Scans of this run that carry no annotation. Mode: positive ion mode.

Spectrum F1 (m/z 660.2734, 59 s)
97.0289 7
115.0373 11
133.0498 5
139.0365 4
200.1293 23
210.1085 5
211.0603 7
218.1367 11
228.1216 18
229.0695 8
246.1333 100
247.1370 10
264.1462 7
378.1741 14
510.2189 6
511.2242 5
642.2663 7

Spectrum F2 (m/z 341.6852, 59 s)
84.0792 39
86.0949 21
101.0687 24
110.0707 44
112.0502 23
115.0884 27
123.0436 19
125.0589 24
127.0856 54
136.0609 74
140.0794 22
172.1096 17
175.1185 37
196.1093 17
214.1350 18
226.1172 38
237.0965 17
237.1394 20
255.1462 57
269.1406 20
272.1697 30
329.1920 100

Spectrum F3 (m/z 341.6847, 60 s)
84.0826 38
86.0941 67
101.0718 39
102.0566 43
110.0714 62
115.0866 53
116.0674 35
127.0835 62
129.0668 61
136.0610 80
137.0656 44
169.1044 47
173.0886 37
175.1181 36
176.1196 33
185.1629 51
198.1248 46
211.1170 29
255.1438 57
262.1559 36
272.1677 39
329.1925 100

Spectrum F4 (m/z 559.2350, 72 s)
112.0481 21
116.0679 19
155.0809 16
159.0755 43
187.0684 25
187.1077 100
189.0849 29
201.1243 28
226.1906 16
241.1360 14
244.0119 13
244.1295 30
246.1406 15
250.0378 12
252.1344 15
257.1635 14
266.1122 21
276.1190 12
287.1340 17
316.1280 19
339.1706 13
392.1813 12

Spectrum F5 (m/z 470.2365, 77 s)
86.0941 22
90.0558 16
97.0329 18
112.0514 31
129.0998 24
136.0610 26
147.0762 25
152.0576 100
155.0823 22
169.0968 59
181.0978 20
187.1096 31
190.0831 17
197.1053 42
214.1218 17
226.1130 19
227.0877 16
244.1277 27
268.1296 22
311.1727 20
362.1927 25
455.2407 41

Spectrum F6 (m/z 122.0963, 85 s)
77.0381 73
78.0410 6
78.9799 5
79.0538 59
79.9820 9
81.0316 11
81.9388 6
95.0492 25
102.0496 5
103.0554 58
105.0424 8
105.0686 100
106.0699 8
107.0698 5

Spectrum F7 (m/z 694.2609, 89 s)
97.0275 27
115.0402 17
136.0743 15
167.0880 12
172.0575 17
229.0666 30
252.1239 18
253.1291 11
262.1045 23
268.1131 14
272.1057 12
280.1170 100
281.1207 31
342.0872 13
412.1624 20
419.1867 14
471.6577 14
515.4510 14
517.1534 12
537.4537 13
544.2022 20
577.5826 12

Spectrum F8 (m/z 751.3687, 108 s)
145.0476 7
165.1002 9
189.0851 7
211.1453 10
226.1552 10
244.1684 26
270.1622 10
279.1344 7
295.0840 8
313.1228 8
406.2179 10
423.2009 24
443.9715 9
469.2791 15
483.1885 8
527.2932 12
543.6296 9
618.8877 13
680.9486 9
686.1405 9
712.9412 7
751.3755 100

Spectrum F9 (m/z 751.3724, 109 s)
84.0815 14
112.0486 11
184.1052 11
227.0992 13
254.1177 11
283.0594 12
301.1849 21
317.1834 11
380.1510 21
424.1884 13
425.0872 14
433.1949 25
451.1973 15
469.2757 28
505.0538 13
526.2902 15
561.1537 11
579.1919 13
598.2733 11
640.2910 12
680.3177 12
751.3701 100

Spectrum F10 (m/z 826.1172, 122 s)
188.0702 37
189.0711 6
205.0976 17
280.1103 7
545.3325 4
622.0271 100
623.0379 9
624.0353 5

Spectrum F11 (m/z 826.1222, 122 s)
188.0694 23
189.0731 6
205.0984 10
622.0289 100
623.0330 20

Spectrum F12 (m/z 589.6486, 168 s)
86.0954 14
110.0723 6
120.0790 11
136.0748 18
147.0769 30
173.1270 63
201.1230 62
202.1242 7
217.1318 24
227.1020 13
235.1439 19
244.1286 100
245.1317 30
252.1148 8
261.1230 6
263.1362 6
300.1920 42
337.2257 6
408.1935 5
474.2835 5
502.2750 6
547.2628 5

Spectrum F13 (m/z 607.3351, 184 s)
86.0966 7
136.0745 18
155.0817 9
183.1481 14
185.1648 16
213.0883 8
213.1601 12
217.1313 5
230.1130 100
231.1155 11
245.1316 17
252.1361 13
261.1218 7
337.2245 24
338.2246 7
365.2180 20
366.2160 7
376.2209 4
399.1995 11
562.2671 6
592.3439 5
594.3241 7

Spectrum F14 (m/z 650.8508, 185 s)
173.1253 16
183.1466 4
186.1203 5
201.1227 28
213.0886 7
219.1339 5
230.1128 100
231.1200 12
282.1783 8
300.1882 20
301.1993 6
337.2234 19
338.2243 5
365.2155 20
374.2094 5
399.1935 5
419.1128 5
440.2395 6
560.3116 8
581.3465 7
594.3298 11
609.3310 12

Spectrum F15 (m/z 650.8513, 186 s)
173.1274 13
174.1303 5
201.1236 17
213.0871 10
217.1356 5
230.1126 100
231.1154 10
252.1372 5
300.1908 25
301.1915 4
337.2244 16
365.2196 18
366.2315 6
399.2059 4
463.2534 5
594.3238 17
595.3353 4
609.3411 12
610.3473 6

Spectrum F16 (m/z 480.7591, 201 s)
84.0465 14
86.0974 24
116.0692 17
119.0480 27
136.0748 100
147.0438 32
181.0944 19
185.0951 15
245.2892 14
258.0897 16
264.1279 32
275.1024 21
292.1302 47
302.3578 16
309.6634 16
340.1718 20
340.6644 15
358.1806 15
404.1378 14
409.2064 19
445.2258 29
446.7568 15

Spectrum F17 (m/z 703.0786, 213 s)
84.0440 19
86.0949 99
87.1009 20
115.0848 16
118.0871 15
181.0938 15
183.1497 15
199.1931 27
200.1790 24
211.1440 25
227.1764 14
230.1061 21
231.1234 16
231.1707 100
232.1702 24
292.1312 57
391.2466 21
421.1695 29
441.3075 25
518.3044 24
665.0605 16
698.4109 16

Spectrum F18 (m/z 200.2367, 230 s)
76.9272 14
84.9619 9
86.9546 7
91.0523 9
96.9375 7
103.0504 9
106.9871 15
115.9580 9
116.1461 7
116.9282 7
116.9772 8
121.0209 8
128.9484 7
135.9489 9
140.9604 11
175.9825 10
176.1976 8
176.9887 13
180.0790 7
183.9760 10
194.9871 7
200.2379 100

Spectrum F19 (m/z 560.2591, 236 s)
185.1290 2
220.9341 2
244.0242 2
282.0856 2
292.9830 2
295.1484 2
338.9381 3
350.1021 2
372.9709 2
419.7802 2
429.1565 2
429.9595 2
433.7992 2
454.2467 2
472.3289 2
487.2775 2
491.1118 2
506.2352 3
514.0114 2
556.2084 2
557.2531 3
560.2646 100

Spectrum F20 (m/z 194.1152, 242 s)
74.9741 5
77.0371 9
90.9472 5
91.0531 5
97.0755 7
107.0481 46
108.0501 5
119.0722 5
135.0434 100
137.1066 5
150.0874 13
163.0773 5
177.0740 6

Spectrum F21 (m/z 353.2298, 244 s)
109.0983 8
119.0861 10
126.0925 8
131.0668 7
171.1143 7
179.0364 8
190.1174 7
207.0911 11
231.0943 8
235.1353 7
255.0811 7
262.8834 7
267.0757 6
287.0388 7
287.9985 7
291.9352 7
301.0339 6
307.9579 6
313.0191 6
314.1038 7
335.2422 13
353.2293 100

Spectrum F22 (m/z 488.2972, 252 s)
167.1077 4
193.1131 4
227.1352 4
274.9068 5
286.9091 4
310.8488 4
339.2700 5
348.0194 4
348.2976 6
376.8363 5
379.0317 3
411.2119 5
413.2625 9
414.2659 4
431.2737 5
448.1839 4
452.2880 5
455.2359 4
464.1508 3
470.2929 11
471.2936 8
488.3027 100

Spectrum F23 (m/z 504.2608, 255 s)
128.9557 5
142.0743 4
184.0094 5
206.0717 6
239.0178 4
266.9994 3
312.9619 4
355.2601 6
366.8710 4
400.1904 4
401.8504 3
416.8658 4
442.2407 4
442.9648 4
447.2452 4
460.2668 7
468.1348 5
468.2514 3
469.3060 4
484.2625 3
486.2559 17
504.2593 100

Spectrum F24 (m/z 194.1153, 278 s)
92.0498 6
98.9837 7
107.0486 78
108.0537 17
118.0440 6
135.0425 100
136.0475 20
145.0242 10
148.0749 6
167.9557 6
173.1306 6
182.9087 6
186.9380 8
194.1156 6

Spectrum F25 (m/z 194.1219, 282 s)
76.9273 5
85.0741 9
107.0488 20
108.0518 10
132.0015 5
135.0433 100
136.0479 20
154.9316 9
157.0204 9
164.0754 10
168.9265 9
171.0340 12
175.0826 8
179.0792 14
194.1190 13

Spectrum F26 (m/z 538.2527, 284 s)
82.9416 6
97.0632 6
120.9871 8
156.9494 6
180.9591 6
184.0715 5
212.9469 11
231.1436 5
297.9171 5
302.8525 5
306.8328 9
308.8556 6
312.8479 7
373.0028 6
436.0295 6
488.5796 7
502.2559 7
520.1078 7
520.1891 9
520.2457 23
521.2369 13
538.2514 100

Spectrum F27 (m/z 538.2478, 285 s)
80.9457 6
99.9856 8
158.9636 6
175.0256 8
225.0587 10
236.9194 6
262.1763 9
333.0951 7
342.8160 6
391.9437 8
401.2718 13
401.3689 6
420.3329 7
425.1860 9
436.8848 7
480.3084 8
501.2785 5
502.7933 7
520.2383 66
521.2408 11
524.2443 7
538.2482 100

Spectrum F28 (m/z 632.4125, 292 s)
245.1518 5
355.2628 100
356.2664 25
373.2737 16
374.2823 6
431.2754 19
432.2784 4
447.2400 15
448.2469 4
465.2531 27
466.2575 5
483.2679 7

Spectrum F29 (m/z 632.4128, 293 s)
337.2508 5
355.2631 100
356.2672 29
357.2722 6
373.2752 22
410.2498 4
431.2773 23
432.2814 12
447.2457 9
448.2451 4
465.2514 25
466.2589 5

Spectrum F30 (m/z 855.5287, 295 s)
136.0711 8
195.1533 6
199.1059 7
227.1107 5
234.7494 5
244.9200 5
374.2800 5
431.2717 7
447.2467 42
448.2512 10
453.2529 8
465.2531 47
466.2537 15
483.2623 10
518.8400 5
522.2506 6
535.3152 5
604.8639 7
606.8483 5
693.6860 6
835.9855 6
855.5314 100

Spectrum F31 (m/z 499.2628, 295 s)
79.0527 4
135.1152 4
189.0136 4
190.1357 4
193.1260 4
207.2286 5
283.0914 6
409.1867 6
419.1982 4
419.2569 5
425.2157 4
427.1904 5
435.2350 6
437.2543 4
453.1718 6
453.2586 100
454.2605 34
455.2661 19
457.2425 4
471.2735 8
472.2677 5

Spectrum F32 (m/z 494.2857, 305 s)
168.9497 8
220.9304 6
221.0911 11
222.9111 5
233.1167 6
244.9711 6
276.9756 7
282.9578 8
288.8981 7
296.3417 7
325.8567 7
329.2201 6
346.9749 6
393.2193 7
394.1742 7
419.4751 11
423.1793 7
430.2888 6
434.0578 6
455.7339 8
465.2448 8
494.2919 100

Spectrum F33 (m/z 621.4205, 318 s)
125.9920 17
204.9747 8
267.9425 9
269.9362 12
290.9189 12
292.9208 10
329.9592 10
331.9598 18
351.9553 15
393.9736 18
413.9767 16
414.9661 9
415.9712 26
455.9897 18
475.9956 26
477.9908 40
478.9831 23
540.0023 100
541.0021 11
558.0191 36
559.0226 12
621.4203 15

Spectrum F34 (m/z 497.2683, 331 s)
83.0622 22
90.9760 7
124.9827 8
161.0116 14
171.0345 9
176.0355 7
190.9218 6
203.0187 7
233.0514 7
234.0531 9
241.0065 11
251.0588 7
355.1081 7
410.1477 9
421.9619 7
437.1947 100
437.2880 8
438.1928 27
439.1946 16
456.9715 7
457.1720 8
471.1715 9

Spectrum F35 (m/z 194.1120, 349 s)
107.0501 56
108.0516 11
121.0275 5
135.0428 100
136.0475 6
149.1169 5
181.0184 5
194.1139 12

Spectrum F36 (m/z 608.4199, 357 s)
161.1306 9
175.1473 5
177.1654 5
195.1346 5
221.1553 7
243.2070 7
263.2000 5
264.2017 6
275.1959 7
357.2784 100
358.2804 19
359.2829 9
403.2593 4
415.2842 4
431.2459 11
432.2462 7
447.2380 4
449.2590 30
450.2559 13
467.2720 18
468.2680 5
590.9055 5

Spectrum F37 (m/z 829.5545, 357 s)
184.0721 10
357.2749 7
415.2775 6
435.2493 5
437.1928 15
437.2643 100
438.2047 5
438.2667 17

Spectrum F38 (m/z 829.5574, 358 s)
184.0703 22
415.2853 13
416.2955 8
432.2841 5
435.2488 6
437.1914 31
437.2632 100
438.2670 42
439.2759 5
455.2786 5
829.5456 9

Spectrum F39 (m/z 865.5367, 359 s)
80.9476 12
82.9474 4
147.0757 5
217.1259 4
363.1673 4
415.2834 8
416.2814 7
437.2681 34
438.2713 6
473.2396 100
474.2435 26
475.2350 43
476.2430 6

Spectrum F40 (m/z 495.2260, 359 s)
152.8460 9
170.0797 7
173.1291 8
215.0895 8
216.1003 8
230.2021 10
265.1570 8
321.2863 9
375.1749 7
397.2337 8
400.7871 10
404.0289 15
406.1864 7
417.8903 7
427.2305 9
437.0741 7
437.1706 8
437.2614 100
438.2617 15
447.2491 7
449.2393 8
493.3352 7

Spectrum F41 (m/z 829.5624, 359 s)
184.0732 36
357.2779 9
415.2747 7
435.2261 4
437.1919 11
437.2621 100
438.2626 28
439.2706 7
449.2667 7
495.2264 5
567.2386 4
635.3604 5
826.5556 10
829.5526 14

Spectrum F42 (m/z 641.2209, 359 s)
159.0874 8
233.0049 7
251.1340 10
266.8933 8
270.9945 8
415.2827 11
437.1387 16
437.2616 100
438.2677 33
439.2713 7
467.2673 9
476.1706 7
478.2864 7
489.1862 8
494.7671 7
505.2419 31
506.2693 13
524.2772 10
558.1926 7
573.2423 10
596.9662 7
600.1713 7

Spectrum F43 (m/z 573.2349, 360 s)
81.0723 12
82.9479 13
133.0771 11
194.9987 10
240.9709 9
260.9712 8
323.1612 8
403.0295 17
414.9294 9
436.2542 9
437.2599 100
438.2702 31
449.2672 10
479.2765 9
489.2048 10
505.2442 13
525.2236 8
545.1571 8
548.9288 9
550.1694 11
551.2130 8
556.3755 8

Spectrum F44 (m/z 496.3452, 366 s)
86.0975 25
158.9666 26
163.0948 8
164.0696 9
175.0312 10
184.0731 100
184.8917 9
185.0761 11
186.0814 9
197.0361 9
201.1442 8
236.9310 6
310.9377 8
359.7977 8
394.1823 9
407.2461 9
435.2487 6
437.1332 11
437.1924 27
437.2647 33
438.2594 8
441.0421 6

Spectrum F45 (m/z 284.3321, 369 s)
79.0513 8
136.0604 8
182.9156 6
185.0915 6
228.1197 12
240.9979 10
247.0031 7
252.9390 12
282.0003 8
284.3322 100

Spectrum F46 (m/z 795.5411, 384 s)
90.9763 16
128.9543 7
184.0730 9
191.0667 10
264.9314 12
266.9858 8
320.8601 7
384.8679 7
386.9835 8
393.2653 8
394.8885 10
400.2076 9
426.9420 8
473.1514 8
474.0713 7
514.2235 9
528.8715 7
660.0908 8
693.0161 7
749.3719 10
793.8505 8
795.5471 100

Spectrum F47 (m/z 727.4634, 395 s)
90.9765 8
140.0654 9
184.0724 38
252.8744 16
259.0200 9
264.2584 11
321.8722 13
322.8637 13
384.2295 10
412.8800 9
434.8590 7
453.3430 9
454.8294 8
456.8048 13
464.2322 10
540.1978 9
542.3234 8
542.4921 9
545.0914 8
545.2021 9
667.4594 8
727.4658 100

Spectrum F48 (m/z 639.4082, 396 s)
184.8861 17
200.9551 14
252.2673 7
254.9046 5
264.2642 6
264.9265 6
282.2789 5
291.2416 8
346.7917 7
375.2007 9
404.8359 8
478.2719 5
533.1238 7
553.2951 8
567.4261 5
569.3117 5
571.2919 6
572.8812 6
606.3817 6
607.3409 8
622.1943 7
639.4146 100

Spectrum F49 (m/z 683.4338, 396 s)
132.9885 5
159.0775 5
164.9179 5
184.8872 5
226.9532 13
238.9299 6
252.8690 7
264.2710 6
268.8633 7
277.9309 5
281.0479 6
285.0216 7
304.8289 5
345.2379 7
431.0284 15
446.9030 5
479.1778 5
487.2751 5
548.2631 5
680.3991 6
681.4200 9
683.4346 100

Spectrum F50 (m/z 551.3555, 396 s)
80.9491 10
90.9739 12
128.9527 10
142.9445 12
163.0591 16
212.9324 9
255.9846 10
280.1571 8
296.8918 10
298.3446 9
303.2512 13
343.2185 9
406.1710 11
437.2736 9
466.2492 17
493.2311 10
545.5378 9
548.3815 11
549.1855 21
549.3453 9
549.5492 12
551.3622 100

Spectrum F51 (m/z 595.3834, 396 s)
184.8904 12
200.9523 6
216.9399 10
223.1373 8
252.1479 6
252.8720 14
267.1786 8
270.1862 6
271.2274 6
297.2338 6
311.2857 7
340.2585 5
343.1216 6
346.7847 7
445.7798 5
458.9114 5
459.1123 6
499.8412 6
569.0103 8
592.5606 5
593.0248 11
595.3855 100

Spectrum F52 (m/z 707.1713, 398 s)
104.1073 8
162.0773 8
184.0731 100
200.9526 12
214.9014 7
216.9221 7
226.9501 17
227.9542 11
228.9480 7
232.9156 7
299.2549 7
310.9254 16
336.9271 7
358.0576 8
368.8894 7
442.9729 7
587.9910 7
620.8245 7
672.9223 7
684.1528 9
686.9256 7
707.1696 69

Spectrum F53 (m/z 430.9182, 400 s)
90.9756 100
91.9772 7
158.9639 47
182.8916 6
189.1061 6
226.9525 20
429.3184 21

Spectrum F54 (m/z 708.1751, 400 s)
90.9752 11
158.9662 13
184.0715 48
185.0758 11
200.9511 37
201.9570 9
226.9491 30
239.2171 9
259.0624 11
264.9272 9
268.9436 20
284.9982 11
319.2256 19
322.9149 11
332.9576 13
395.9594 11
398.2915 16
437.2821 16
523.1092 12
532.7841 11
691.2431 14
708.1648 100

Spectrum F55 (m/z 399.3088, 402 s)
82.0650 4
90.9773 5
95.0841 7
128.9495 4
129.0009 5
166.0489 5
184.0731 5
261.0674 4
283.2701 11
298.2722 5
311.2892 11
329.1942 6
331.1982 5
397.2484 5
399.3082 100

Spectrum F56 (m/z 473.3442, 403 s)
139.1115 7
158.9627 7
179.1445 5
184.8908 16
200.9528 24
202.9503 8
213.0491 5
230.2502 5
270.9568 5
283.1188 3
335.0735 5
339.1839 5
360.3181 5
375.1372 9
377.1473 4
454.3122 6
473.3438 100

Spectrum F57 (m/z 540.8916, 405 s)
90.9776 17
104.0700 11
142.9475 9
158.9503 8
162.0544 6
200.9511 100
226.8730 9
256.2610 34
264.2702 20
268.9619 8
274.2785 14
294.8581 8
309.2778 9
312.2498 8
321.8593 6
333.0179 6
337.9323 10
343.1938 8
522.2372 6
525.3113 6
537.4587 7
539.2766 7

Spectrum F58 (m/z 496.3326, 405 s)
83.0595 7
90.9747 29
131.0580 6
158.9621 55
197.0740 6
212.2341 6
226.9508 100
295.0160 6
295.1543 7
326.8120 8
357.1506 6
357.2266 5
363.0104 7
397.2089 6
405.3273 5
438.2558 6
441.3075 6
466.3104 9
493.2268 8
494.3195 5
494.5642 6
496.3278 73

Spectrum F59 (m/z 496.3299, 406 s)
81.0716 5
90.9761 49
158.9633 100
226.9511 39
231.0226 6
233.2191 5
335.2203 4
349.1276 4
350.7668 5
363.2440 4
394.3427 4
493.3312 6
494.2310 8
496.3256 37

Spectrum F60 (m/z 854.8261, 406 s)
86.0980 39
158.9643 16
184.0729 62
226.9501 16
310.9232 20
336.9195 17
446.9037 27
514.8027 12
514.8788 35
582.8624 18
670.6161 39
671.6081 19
792.6024 12
794.5284 13
794.5986 100
795.6101 49
796.6144 31
838.6973 12
841.7679 11
851.5637 12
851.6859 17
852.6714 36

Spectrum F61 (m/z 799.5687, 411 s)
184.0727 100
185.0754 5
226.9486 5
355.2625 36
356.2662 11

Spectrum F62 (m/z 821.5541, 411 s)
184.0728 100
185.0754 8
821.5604 10

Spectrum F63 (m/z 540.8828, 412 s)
85.1000 7
88.0738 5
90.9753 5
102.0953 10
109.0990 5
130.9534 5
192.0746 6
200.9511 100
226.9530 5
252.2654 9
256.2654 43
257.2612 8
264.2690 37
265.2740 5
283.2587 15
283.2890 8
284.2941 20
285.2976 5
311.2928 71
336.9208 9
398.9620 6
537.5734 7

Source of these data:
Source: Cutibacterium acnes
Instrument: maXis
Time: 72 h anaerobic incubation
Medium: fecal culture medium with bile salts
Method: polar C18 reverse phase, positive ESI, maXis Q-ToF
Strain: Propionibacterium acnes HL110PA1
Extract: methanol
Material: bacterial culture
Title: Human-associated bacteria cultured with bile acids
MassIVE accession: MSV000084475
